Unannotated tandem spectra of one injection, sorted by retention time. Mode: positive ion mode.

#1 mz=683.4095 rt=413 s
683.4073;100
681.3309;3
680.8892;2
341.1566;3
291.2321;3
238.1060;2
237.1066;7
195.0977;2
165.0917;2
165.0499;2
133.0884;3
123.0399;5
121.0617;2
89.0588;4

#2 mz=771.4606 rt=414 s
771.4587;100
403.1897;4
397.1869;4
379.1753;4
321.1273;5
295.1535;6
209.0754;7
197.0827;5
193.0826;5
181.0862;4
137.0549;8
133.0846;7
123.0404;9
97.0590;6

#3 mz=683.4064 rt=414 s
683.4071;100
381.1880;4
379.1735;3
363.2156;3
295.1498;3
237.1060;5
197.0755;5
195.0977;3
166.0928;3
165.0487;3
137.0565;3
124.0800;3
123.0415;7
121.0651;3

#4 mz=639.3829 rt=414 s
639.3829;100
637.3677;4
636.3739;3
329.1554;4
311.1429;3
247.2030;3
211.0964;3
195.0991;4
181.0836;9
179.0695;5
137.0587;5
133.0875;4
123.0387;4
121.0648;4

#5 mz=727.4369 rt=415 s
727.4341;100
397.1868;8
329.1566;8
325.1656;7
311.1410;9
295.1481;7
255.1208;6
251.1236;6
237.1105;6
197.0805;6
181.0858;7
177.1117;6
123.0413;13
89.0594;7

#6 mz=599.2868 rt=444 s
599.2882;32
573.2018;14
572.1930;10
556.3084;36
555.2960;100
523.2680;14
505.2609;15
295.1537;14
267.1200;9
237.1085;14
209.0786;13
197.0782;14
195.0972;11
137.0573;16

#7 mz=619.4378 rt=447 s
619.4380;100
558.0125;20
540.0066;53
477.9904;29
475.9959;11
455.9874;11
415.9723;10
413.9753;11
393.9708;19
351.9594;5
331.9544;8
329.1568;4
289.9427;4
269.9363;4

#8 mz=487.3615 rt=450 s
487.3606;100
485.2793;1
269.1365;1
255.1204;2
253.1381;1
209.0770;4
197.0779;1
181.0879;1
179.1078;1
137.0604;1
123.0844;1
123.0399;2
121.0612;1
97.0653;1

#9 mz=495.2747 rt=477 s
495.2751;100
493.3289;5
493.2386;7
466.2417;5
441.2151;5
437.2609;4
436.2585;7
307.1545;5
251.0853;5
237.1096;8
181.0814;5
179.0666;6
121.0617;4
97.0646;4

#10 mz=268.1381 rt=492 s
238.1280;100
224.1152;29
223.1060;17
218.1296;15
217.1217;21
216.1003;45
210.1122;29
209.1075;40
209.0812;13
203.1080;32
202.0994;69
197.1078;21
196.0951;12
195.0905;13

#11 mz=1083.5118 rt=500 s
537.2784;11
536.2728;36
535.2701;100

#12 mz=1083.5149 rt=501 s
538.2851;5
537.2830;25
536.2744;32
535.2697;100

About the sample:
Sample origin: Ceratotherium simum simum
Instrument: maXis
Study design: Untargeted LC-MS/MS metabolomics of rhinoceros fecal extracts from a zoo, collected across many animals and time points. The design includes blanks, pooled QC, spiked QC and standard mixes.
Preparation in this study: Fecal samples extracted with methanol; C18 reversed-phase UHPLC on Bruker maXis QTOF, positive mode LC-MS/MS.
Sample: extract: methanol; material: feces; method: C18 UHPLC, Bruker maXis QTOF, positive mode
Title: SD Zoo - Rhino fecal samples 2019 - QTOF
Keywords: rhino, transition, fecal metabolome
Accession: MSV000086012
